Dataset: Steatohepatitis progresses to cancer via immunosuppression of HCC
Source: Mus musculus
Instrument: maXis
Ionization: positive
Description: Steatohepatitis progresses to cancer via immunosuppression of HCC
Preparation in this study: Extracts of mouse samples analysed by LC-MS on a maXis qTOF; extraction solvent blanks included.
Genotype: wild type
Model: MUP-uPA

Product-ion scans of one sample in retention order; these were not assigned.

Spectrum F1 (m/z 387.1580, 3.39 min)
120.081 ... 42,
126.092 ... 62,
130.086 ... 45,
134.096 ... 198,
169.104 ... 42,
180.100 ... 1000,
182.104 ... 43,
245.122 ... 42,
273.129 ... 53,
303.169 ... 62,
305.184 ... 161,
373.125 ... 47,
385.175 ... 76,
385.222 ... 43,
387.154 ... 40

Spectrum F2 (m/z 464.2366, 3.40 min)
86.097 ... 88,
116.068 ... 61,
120.077 ... 64,
129.098 ... 50,
130.062 ... 59,
187.110 ... 47,
201.124 ... 49,
249.120 ... 51,
269.120 ... 47,
321.177 ... 49,
336.102 ... 53,
361.145 ... 76,
379.141 ... 55,
443.118 ... 75,
461.225 ... 59,
461.281 ... 60,
462.249 ... 114,
464.237 ... 1000

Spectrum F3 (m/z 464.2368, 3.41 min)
86.093 ... 137,
116.067 ... 117,
213.124 ... 88,
221.097 ... 94,
236.140 ... 123,
251.157 ... 96,
254.111 ... 88,
287.131 ... 90,
289.153 ... 96,
349.223 ... 135,
367.182 ... 129,
390.224 ... 88,
444.134 ... 109,
445.196 ... 119,
458.090 ... 100,
461.239 ... 117,
462.244 ... 189,
464.236 ... 1000

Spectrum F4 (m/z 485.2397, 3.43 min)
116.068 ... 256,
120.078 ... 477,
129.102 ... 281,
134.095 ... 1000,
136.076 ... 213,
157.076 ... 218,
159.090 ... 213,
165.100 ... 224,
180.103 ... 773,
229.150 ... 305,
284.166 ... 204,
305.180 ... 233,
342.180 ... 431,
370.176 ... 399,
469.184 ... 239,
482.294 ... 218,
483.290 ... 264,
485.237 ... 819

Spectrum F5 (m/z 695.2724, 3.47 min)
86.097 ... 47,
180.103 ... 58,
213.120 ... 97,
228.028 ... 56,
283.159 ... 54,
299.134 ... 43,
343.163 ... 210,
344.170 ... 394,
345.179 ... 83,
346.182 ... 71,
405.110 ... 133,
418.228 ... 168,
419.236 ... 60,
570.188 ... 281,
675.291 ... 48,
692.292 ... 48,
693.361 ... 59,
695.272 ... 1000

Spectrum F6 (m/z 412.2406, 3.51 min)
86.097 ... 144,
116.066 ... 110,
120.080 ... 115,
168.139 ... 681,
196.133 ... 1000,
197.136 ... 303,
209.960 ... 124,
213.120 ... 146,
227.116 ... 512,
255.114 ... 119,
293.191 ... 115,
313.117 ... 135,
362.238 ... 126,
392.202 ... 117,
398.170 ... 319,
410.167 ... 249,
410.208 ... 369,
410.247 ... 121

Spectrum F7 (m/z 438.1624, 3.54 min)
116.074 ... 92,
125.093 ... 82,
211.142 ... 145,
213.120 ... 82,
229.152 ... 281,
305.091 ... 86,
323.095 ... 93,
326.209 ... 178,
327.208 ... 76,
331.144 ... 66,
376.161 ... 108,
387.264 ... 91,
418.216 ... 65,
420.150 ... 122,
435.237 ... 83,
436.215 ... 110,
436.244 ... 92,
438.163 ... 1000

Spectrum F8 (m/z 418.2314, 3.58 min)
86.097 ... 246,
120.080 ... 183,
130.051 ... 153,
202.119 ... 168,
229.151 ... 153,
231.117 ... 164,
253.093 ... 131,
284.052 ... 153,
292.115 ... 168,
302.165 ... 198,
353.192 ... 160,
387.260 ... 175,
402.199 ... 250,
416.165 ... 134,
416.189 ... 224,
416.223 ... 194,
416.262 ... 138,
418.231 ... 1000

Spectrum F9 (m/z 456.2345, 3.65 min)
116.070 ... 1000,
182.116 ... 72,
191.077 ... 80,
196.097 ... 100,
197.128 ... 120,
214.103 ... 89,
215.145 ... 68,
216.142 ... 82,
262.144 ... 87,
270.183 ... 86,
341.167 ... 414,
342.166 ... 87,
343.184 ... 73,
348.652 ... 90,
439.172 ... 72,
453.250 ... 86,
454.202 ... 105,
456.230 ... 116

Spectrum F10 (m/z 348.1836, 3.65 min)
91.053 ... 157,
125.095 ... 181,
133.023 ... 125,
135.067 ... 125,
152.103 ... 122,
155.122 ... 129,
208.154 ... 171,
234.168 ... 132,
254.176 ... 522,
255.206 ... 146,
257.137 ... 139,
269.191 ... 157,
302.177 ... 132,
305.212 ... 136,
329.202 ... 275,
342.103 ... 122,
346.158 ... 188,
348.182 ... 1000

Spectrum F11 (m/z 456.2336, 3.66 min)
116.069 ... 1000,
117.073 ... 58,
168.104 ... 45,
169.134 ... 58,
185.160 ... 68,
196.094 ... 113,
214.101 ... 61,
299.152 ... 46,
310.134 ... 47,
313.173 ... 124,
324.202 ... 55,
338.216 ... 47,
341.168 ... 382,
409.171 ... 47,
435.753 ... 48,
453.237 ... 50,
454.043 ... 62,
454.211 ... 176

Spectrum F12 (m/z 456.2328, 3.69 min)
86.097 ... 45,
116.070 ... 1000,
129.100 ... 70,
148.122 ... 45,
172.121 ... 50,
180.101 ... 62,
181.106 ... 53,
214.106 ... 66,
215.139 ... 69,
313.171 ... 79,
341.114 ... 50,
341.169 ... 373,
342.173 ... 115,
453.216 ... 78,
453.301 ... 71,
454.178 ... 79,
454.220 ... 90,
456.238 ... 179

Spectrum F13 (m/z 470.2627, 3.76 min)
166.084 ... 35,
180.101 ... 98,
181.100 ... 29,
198.097 ... 35,
213.137 ... 26,
225.136 ... 28,
270.135 ... 38,
271.141 ... 32,
285.163 ... 42,
328.178 ... 26,
344.169 ... 180,
345.090 ... 30,
345.179 ... 642,
346.182 ... 90,
372.264 ... 31,
431.171 ... 26,
468.230 ... 46,
470.263 ... 1000

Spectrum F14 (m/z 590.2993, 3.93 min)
120.081 ... 126,
166.086 ... 88,
213.120 ... 619,
214.125 ... 94,
215.134 ... 90,
231.114 ... 147,
285.157 ... 292,
301.151 ... 80,
343.163 ... 880,
344.172 ... 1000,
345.178 ... 479,
346.180 ... 87,
466.230 ... 141,
467.239 ... 196,
468.248 ... 612,
469.249 ... 102,
588.330 ... 94,
590.302 ... 509

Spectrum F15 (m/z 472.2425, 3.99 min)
95.085 ... 101,
161.130 ... 95,
168.063 ... 88,
180.099 ... 786,
181.105 ... 110,
199.060 ... 93,
247.082 ... 101,
287.115 ... 90,
303.165 ... 242,
304.168 ... 104,
347.161 ... 207,
351.178 ... 348,
369.190 ... 189,
424.179 ... 143,
433.149 ... 159,
451.170 ... 804,
470.233 ... 179,
472.243 ... 1000

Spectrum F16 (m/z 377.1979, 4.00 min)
99.082 ... 400,
119.084 ... 296,
137.094 ... 196,
150.122 ... 217,
161.137 ... 278,
163.111 ... 335,
168.102 ... 200,
179.145 ... 404,
187.143 ... 235,
239.142 ... 191,
259.205 ... 235,
277.214 ... 1000,
278.213 ... 330,
295.228 ... 883,
348.163 ... 191,
357.246 ... 239,
360.188 ... 283,
375.202 ... 291

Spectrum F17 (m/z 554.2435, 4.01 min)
129.105 ... 241,
134.044 ... 190,
177.102 ... 179,
187.106 ... 162,
200.139 ... 166,
213.115 ... 166,
290.092 ... 155,
312.106 ... 183,
327.209 ... 241,
346.163 ... 179,
459.173 ... 214,
470.262 ... 479,
471.273 ... 203,
472.277 ... 190,
536.238 ... 221,
551.347 ... 176,
552.305 ... 255,
554.240 ... 1000

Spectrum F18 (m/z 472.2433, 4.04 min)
168.065 ... 96,
180.101 ... 1000,
181.104 ... 157,
303.169 ... 311,
304.173 ... 56,
345.144 ... 44,
347.159 ... 428,
348.160 ... 58,
451.165 ... 50,
472.243 ... 801

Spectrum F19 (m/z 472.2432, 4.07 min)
151.111 ... 189,
171.103 ... 183,
180.101 ... 1000,
181.102 ... 252,
196.134 ... 227,
211.101 ... 186,
229.077 ... 259,
243.168 ... 170,
245.183 ... 164,
303.122 ... 196,
303.170 ... 511,
347.159 ... 397,
369.186 ... 388,
449.149 ... 221,
451.124 ... 214,
451.163 ... 880,
454.225 ... 167,
472.241 ... 924

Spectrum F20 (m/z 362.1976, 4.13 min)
133.030 ... 59,
159.090 ... 24,
159.114 ... 24,
194.154 ... 59,
222.147 ... 130,
223.158 ... 35,
240.157 ... 126,
268.189 ... 441,
270.148 ... 37,
272.261 ... 37,
288.161 ... 88,
289.159 ... 37,
291.195 ... 31,
309.237 ... 24,
316.192 ... 130,
325.208 ... 34,
360.170 ... 27,
362.198 ... 1000

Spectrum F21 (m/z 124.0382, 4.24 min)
80.050 ... 25,
83.060 ... 41,
99.934 ... 48,
113.963 ... 84,
124.037 ... 1000

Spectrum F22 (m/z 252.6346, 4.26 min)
107.054 ... 175,
143.081 ... 142,
155.085 ... 124,
161.974 ... 135,
169.096 ... 124,
172.222 ... 138,
177.104 ... 255,
190.077 ... 127,
195.071 ... 120,
195.102 ... 120,
223.118 ... 298,
231.017 ... 116,
232.116 ... 327,
237.296 ... 124,
241.128 ... 644,
249.114 ... 131,
250.134 ... 713,
251.120 ... 1000

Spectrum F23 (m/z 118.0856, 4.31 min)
98.975 ... 121,
118.085 ... 1000

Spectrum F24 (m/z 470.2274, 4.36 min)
121.087 ... 61,
131.083 ... 52,
148.062 ... 52,
153.056 ... 53,
162.090 ... 65,
196.134 ... 78,
241.143 ... 57,
266.127 ... 60,
295.199 ... 69,
317.149 ... 89,
345.142 ... 1000,
346.149 ... 155,
347.146 ... 61,
389.192 ... 68,
410.175 ... 53,
429.266 ... 56,
468.291 ... 65,
470.227 ... 343

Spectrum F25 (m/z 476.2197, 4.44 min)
89.039 ... 99,
116.069 ... 138,
117.037 ... 686,
186.094 ... 306,
213.124 ... 126,
214.087 ... 884,
261.153 ... 105,
343.214 ... 81,
361.107 ... 132,
361.155 ... 1000,
362.164 ... 172,
363.152 ... 89,
377.228 ... 122,
421.203 ... 79,
443.539 ... 103,
458.276 ... 136,
473.262 ... 103,
474.339 ... 128

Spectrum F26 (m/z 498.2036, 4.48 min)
106.047 ... 72,
215.139 ... 69,
254.085 ... 66,
275.089 ... 62,
332.141 ... 64,
337.254 ... 84,
355.148 ... 63,
373.273 ... 77,
401.149 ... 143,
402.145 ... 63,
479.278 ... 70,
480.274 ... 66,
482.261 ... 84,
495.237 ... 87,
495.275 ... 69,
495.321 ... 64,
496.237 ... 62,
498.202 ... 1000

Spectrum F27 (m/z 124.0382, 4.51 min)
113.965 ... 75,
124.039 ... 1000

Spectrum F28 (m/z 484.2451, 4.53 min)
116.075 ... 86,
166.084 ... 87,
180.103 ... 99,
258.140 ... 108,
259.143 ... 82,
259.197 ... 103,
271.138 ... 103,
331.162 ... 143,
353.247 ... 81,
358.144 ... 81,
359.157 ... 1000,
360.161 ... 138,
365.162 ... 145,
422.254 ... 79,
447.216 ... 79,
481.299 ... 103,
482.292 ... 136,
484.241 ... 382

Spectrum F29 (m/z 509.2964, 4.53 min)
155.080 ... 80,
213.120 ... 1000,
215.140 ... 72,
241.101 ... 64,
261.163 ... 58,
367.242 ... 121,
391.176 ... 67,
411.251 ... 139,
429.220 ... 70,
465.246 ... 108,
471.302 ... 58,
485.174 ... 73,
506.229 ... 149,
507.226 ... 145,
507.292 ... 114,
507.319 ... 91,
507.376 ... 80,
509.301 ... 117

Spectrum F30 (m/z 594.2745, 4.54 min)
116.073 ... 161,
120.080 ... 174,
145.098 ... 197,
163.080 ... 174,
180.098 ... 197,
337.246 ... 345,
344.175 ... 294,
460.285 ... 1000,
461.279 ... 203,
462.285 ... 239,
469.262 ... 287,
478.300 ... 384,
479.299 ... 232,
496.316 ... 610,
497.300 ... 232,
576.353 ... 181,
591.321 ... 252,
592.353 ... 171

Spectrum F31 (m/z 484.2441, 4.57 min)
227.144 ... 146,
265.124 ... 89,
299.137 ... 121,
316.143 ... 91,
331.158 ... 158,
351.234 ... 239,
359.158 ... 899,
360.163 ... 169,
369.241 ... 1000,
370.240 ... 467,
387.256 ... 150,
412.245 ... 97,
445.245 ... 156,
447.259 ... 95,
481.250 ... 107,
481.292 ... 97,
482.231 ... 228,
484.245 ... 350

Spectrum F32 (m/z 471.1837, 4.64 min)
195.060 ... 80,
207.092 ... 58,
213.070 ... 55,
213.097 ... 90,
281.097 ... 252,
299.105 ... 202,
301.153 ... 465,
302.157 ... 93,
323.238 ... 63,
349.145 ... 61,
353.236 ... 52,
367.139 ... 112,
385.143 ... 100,
449.138 ... 81,
451.214 ... 52,
468.311 ... 86,
469.277 ... 78,
471.181 ... 1000

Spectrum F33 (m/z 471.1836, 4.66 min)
147.114 ... 164,
195.063 ... 133,
217.133 ... 125,
227.125 ... 125,
285.103 ... 127,
295.229 ... 119,
301.154 ... 753,
355.187 ... 122,
355.269 ... 127,
367.143 ... 159,
431.136 ... 122,
447.125 ... 146,
449.131 ... 141,
468.265 ... 125,
469.206 ... 159,
469.269 ... 255,
469.338 ... 196,
471.189 ... 1000

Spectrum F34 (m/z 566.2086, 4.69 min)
180.098 ... 42,
407.185 ... 69,
409.204 ... 111,
427.212 ... 311,
428.224 ... 65,
445.225 ... 523,
446.227 ... 98,
463.238 ... 131,
525.177 ... 145,
526.193 ... 88,
527.180 ... 41,
543.192 ... 1000,
544.197 ... 240,
563.328 ... 84,
564.351 ... 54

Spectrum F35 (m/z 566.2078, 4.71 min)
353.250 ... 126,
371.260 ... 84,
409.197 ... 86,
410.175 ... 100,
410.198 ... 84,
411.240 ... 107,
427.216 ... 293,
445.224 ... 432,
446.228 ... 207,
463.236 ... 97,
509.277 ... 86,
525.188 ... 296,
543.190 ... 1000,
544.196 ... 285,
563.242 ... 100,
563.324 ... 215,
564.324 ... 121,
566.203 ... 97

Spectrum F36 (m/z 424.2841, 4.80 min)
116.068 ... 70,
168.136 ... 469,
196.131 ... 1000,
197.133 ... 166,
277.216 ... 71,
281.225 ... 72,
309.215 ... 539,
310.218 ... 80,
351.229 ... 70,
353.245 ... 128,
355.262 ... 69,
369.236 ... 87,
371.258 ... 228,
372.259 ... 77,
387.251 ... 75,
389.266 ... 120,
407.282 ... 192,
422.254 ... 80

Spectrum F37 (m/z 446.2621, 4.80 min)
95.083 ... 43,
173.133 ... 43,
213.164 ... 44,
229.198 ... 34,
236.124 ... 92,
271.205 ... 37,
289.214 ... 50,
291.121 ... 37,
303.199 ... 47,
335.234 ... 37,
349.209 ... 206,
413.320 ... 38,
426.248 ... 42,
428.212 ... 37,
429.313 ... 37,
431.315 ... 38,
444.255 ... 95,
446.260 ... 1000

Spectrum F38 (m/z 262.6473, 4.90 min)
131.080 ... 143,
157.015 ... 122,
173.130 ... 122,
175.031 ... 204,
185.134 ... 136,
196.094 ... 177,
201.157 ... 146,
206.052 ... 136,
206.108 ... 228,
208.786 ... 146,
213.080 ... 180,
215.118 ... 235,
224.122 ... 1000,
233.129 ... 714,
241.127 ... 214,
242.133 ... 452,
254.140 ... 395,
261.130 ... 395

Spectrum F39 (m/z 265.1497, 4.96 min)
85.065 ... 427,
95.091 ... 382,
171.081 ... 427,
177.096 ... 528,
187.082 ... 798,
203.184 ... 461,
205.109 ... 461,
206.096 ... 562,
211.116 ... 416,
215.116 ... 618,
216.115 ... 393,
224.128 ... 663,
226.808 ... 472,
233.125 ... 573,
247.214 ... 405,
247.240 ... 528,
254.156 ... 416,
263.153 ... 1000

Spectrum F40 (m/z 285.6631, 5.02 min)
110.069 ... 105,
131.085 ... 146,
143.084 ... 117,
175.023 ... 120,
197.112 ... 146,
200.109 ... 124,
206.112 ... 420,
209.120 ... 138,
215.117 ... 659,
224.122 ... 1000,
233.125 ... 632,
242.132 ... 465,
251.137 ... 313,
260.143 ... 594,
262.874 ... 107,
263.150 ... 337,
271.119 ... 158,
272.151 ... 437

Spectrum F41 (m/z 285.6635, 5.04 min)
159.119 ... 171,
196.090 ... 166,
197.101 ... 149,
200.107 ... 173,
203.099 ... 192,
206.112 ... 451,
215.117 ... 857,
224.123 ... 792,
233.130 ... 495,
242.135 ... 933,
251.140 ... 1000,
253.111 ... 134,
260.143 ... 419,
263.156 ... 382,
265.106 ... 136,
269.106 ... 201,
272.152 ... 490,
275.141 ... 153

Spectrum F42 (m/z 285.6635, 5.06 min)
159.114 ... 101,
170.078 ... 115,
176.087 ... 136,
181.088 ... 131,
206.114 ... 347,
215.117 ... 554,
224.123 ... 1000,
233.092 ... 125,
233.128 ... 792,
236.129 ... 187,
242.131 ... 450,
251.138 ... 676,
260.145 ... 487,
263.148 ... 148,
272.153 ... 608,
274.156 ... 544,
283.121 ... 136,
283.162 ... 213

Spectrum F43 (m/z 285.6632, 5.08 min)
81.070 ... 165,
161.132 ... 119,
178.088 ... 109,
197.105 ... 105,
206.112 ... 433,
215.118 ... 555,
224.124 ... 1000,
233.129 ... 527,
242.134 ... 587,
251.138 ... 778,
254.144 ... 224,
260.143 ... 507,
263.152 ... 116,
265.144 ... 127,
269.102 ... 107,
272.154 ... 577,
274.153 ... 356,
283.165 ... 212

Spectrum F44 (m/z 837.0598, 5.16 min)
337.252 ... 57,
355.261 ... 414,
356.269 ... 95,
373.272 ... 312,
374.279 ... 72,
391.284 ... 80,
424.302 ... 57,
429.259 ... 236,
430.258 ... 60,
431.275 ... 1000,
432.278 ... 201,
447.241 ... 121,
465.252 ... 148,
632.410 ... 132,
632.909 ... 129,
633.421 ... 78,
835.548 ... 101,
837.062 ... 197

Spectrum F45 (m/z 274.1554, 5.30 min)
132.977 ... 467,
145.102 ... 387,
154.990 ... 372,
169.102 ... 292,
196.136 ... 555,
214.110 ... 285,
224.126 ... 723,
233.127 ... 431,
241.126 ... 409,
242.132 ... 606,
245.152 ... 343,
255.152 ... 350,
255.207 ... 321,
258.937 ... 328,
260.148 ... 635,
263.149 ... 1000,
265.158 ... 394,
272.152 ... 693

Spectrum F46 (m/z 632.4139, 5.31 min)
145.103 ... 136,
161.129 ... 125,
173.130 ... 115,
355.259 ... 778,
357.252 ... 141,
371.262 ... 144,
373.275 ... 381,
410.755 ... 128,
429.233 ... 376,
447.242 ... 353,
448.245 ... 332,
465.249 ... 191,
605.410 ... 149,
605.902 ... 217,
614.911 ... 214,
615.419 ... 172,
621.894 ... 125,
632.413 ... 1000

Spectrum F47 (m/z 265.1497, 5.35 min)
133.103 ... 215,
139.004 ... 167,
160.120 ... 191,
169.067 ... 187,
170.081 ... 231,
183.113 ... 187,
189.104 ... 307,
197.097 ... 203,
215.117 ... 450,
223.118 ... 195,
224.121 ... 1000,
233.127 ... 657,
236.134 ... 315,
237.094 ... 219,
242.134 ... 578,
245.149 ... 303,
247.242 ... 199,
263.150 ... 223

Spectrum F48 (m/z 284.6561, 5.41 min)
81.071 ... 162,
93.077 ... 158,
147.116 ... 186,
167.181 ... 186,
191.082 ... 170,
205.106 ... 289,
214.108 ... 613,
223.114 ... 415,
224.129 ... 458,
232.118 ... 265,
241.125 ... 229,
250.129 ... 316,
253.138 ... 261,
257.251 ... 162,
262.141 ... 1000,
269.146 ... 190,
271.145 ... 332,
272.156 ... 281

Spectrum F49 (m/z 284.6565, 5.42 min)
157.103 ... 512,
195.171 ... 244,
196.102 ... 238,
199.163 ... 219,
218.143 ... 256,
223.115 ... 1000,
224.125 ... 354,
224.163 ... 226,
232.119 ... 402,
241.127 ... 281,
252.125 ... 232,
253.136 ... 335,
257.246 ... 219,
258.252 ... 226,
260.144 ... 219,
262.136 ... 372,
271.149 ... 530,
272.131 ... 226

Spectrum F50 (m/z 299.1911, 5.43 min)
80.056 ... 75,
93.072 ... 92,
109.101 ... 81,
110.072 ... 205,
120.058 ... 84,
121.101 ... 92,
147.070 ... 89,
156.077 ... 386,
215.113 ... 78,
223.160 ... 81,
251.084 ... 84,
257.249 ... 89,
269.154 ... 81,
275.120 ... 167,
283.170 ... 302,
285.169 ... 86,
297.193 ... 101,
299.192 ... 1000

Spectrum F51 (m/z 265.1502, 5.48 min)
181.093 ... 51,
187.090 ... 50,
197.107 ... 97,
206.112 ... 163,
214.110 ... 70,
215.118 ... 489,
223.118 ... 170,
224.124 ... 1000,
232.121 ... 132,
233.128 ... 416,
237.163 ... 57,
241.125 ... 214,
242.134 ... 369,
245.139 ... 84,
251.141 ... 119,
254.141 ... 130,
255.146 ... 52,
263.151 ... 119

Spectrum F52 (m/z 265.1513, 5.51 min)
79.051 ... 142,
107.088 ... 113,
109.107 ... 113,
111.079 ... 153,
117.067 ... 113,
128.045 ... 117,
164.064 ... 113,
165.020 ... 135,
200.111 ... 120,
215.119 ... 383,
223.115 ... 266,
224.125 ... 1000,
225.089 ... 146,
225.126 ... 296,
233.130 ... 420,
242.138 ... 252,
243.135 ... 117,
247.086 ... 124

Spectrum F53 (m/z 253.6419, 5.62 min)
97.101 ... 182,
116.987 ... 267,
145.054 ... 203,
147.118 ... 257,
165.133 ... 198,
170.074 ... 353,
174.802 ... 225,
183.087 ... 283,
188.086 ... 187,
190.088 ... 193,
206.084 ... 203,
208.104 ... 182,
213.167 ... 198,
215.120 ... 647,
224.122 ... 941,
233.126 ... 390,
242.133 ... 1000,
247.099 ... 198

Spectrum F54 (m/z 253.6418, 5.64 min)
139.015 ... 224,
150.967 ... 231,
159.073 ... 211,
159.118 ... 211,
167.035 ... 286,
170.074 ... 211,
171.094 ... 231,
173.074 ... 211,
183.086 ... 306,
193.051 ... 395,
207.107 ... 231,
215.273 ... 272,
224.126 ... 1000,
233.129 ... 837,
234.139 ... 224,
242.128 ... 680,
244.803 ... 306,
251.131 ... 204

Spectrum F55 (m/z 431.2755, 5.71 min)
119.085 ... 470,
133.066 ... 419,
149.095 ... 462,
159.120 ... 470,
211.109 ... 376,
237.147 ... 299,
273.118 ... 308,
285.182 ... 393,
346.665 ... 436,
355.259 ... 496,
383.287 ... 299,
410.192 ... 359,
411.221 ... 393,
413.293 ... 427,
413.373 ... 308,
422.754 ... 1000,
424.273 ... 316,
429.280 ... 778

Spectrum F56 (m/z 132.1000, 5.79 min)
86.098 ... 330,
90.901 ... 88,
104.004 ... 108,
107.975 ... 74,
120.012 ... 101,
132.099 ... 1000

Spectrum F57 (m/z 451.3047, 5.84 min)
81.070 ... 217,
121.105 ... 184,
143.084 ... 184,
149.128 ... 217,
159.121 ... 193,
187.148 ... 205,
307.151 ... 180,
313.222 ... 197,
337.253 ... 225,
343.224 ... 229,
355.263 ... 926,
373.275 ... 1000,
413.266 ... 201,
431.321 ... 225,
434.324 ... 184,
449.253 ... 422,
449.286 ... 291,
451.298 ... 246

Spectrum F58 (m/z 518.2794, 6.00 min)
395.226 ... 120,
396.227 ... 74,
413.236 ... 351,
414.236 ... 103,
431.244 ... 480,
432.253 ... 208,
449.257 ... 213,
450.257 ... 76,
465.252 ... 80,
467.264 ... 322,
468.278 ... 89,
477.252 ... 92,
493.247 ... 130,
495.262 ... 1000,
496.262 ... 183,
502.357 ... 69,
515.328 ... 76,
516.298 ... 80

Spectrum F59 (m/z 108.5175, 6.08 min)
96.010 ... 143,
97.212 ... 152,
97.241 ... 94,
97.513 ... 143,
98.512 ... 1000,
108.518 ... 138

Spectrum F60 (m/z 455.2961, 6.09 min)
121.067 ... 86,
157.101 ... 65,
184.069 ... 123,
187.107 ... 91,
195.140 ... 100,
209.148 ... 69,
307.171 ... 63,
342.186 ... 65,
345.205 ... 66,
371.170 ... 73,
403.281 ... 63,
437.275 ... 84,
442.502 ... 59,
445.298 ... 62,
452.201 ... 59,
453.183 ... 128,
453.306 ... 109,
455.298 ... 1000
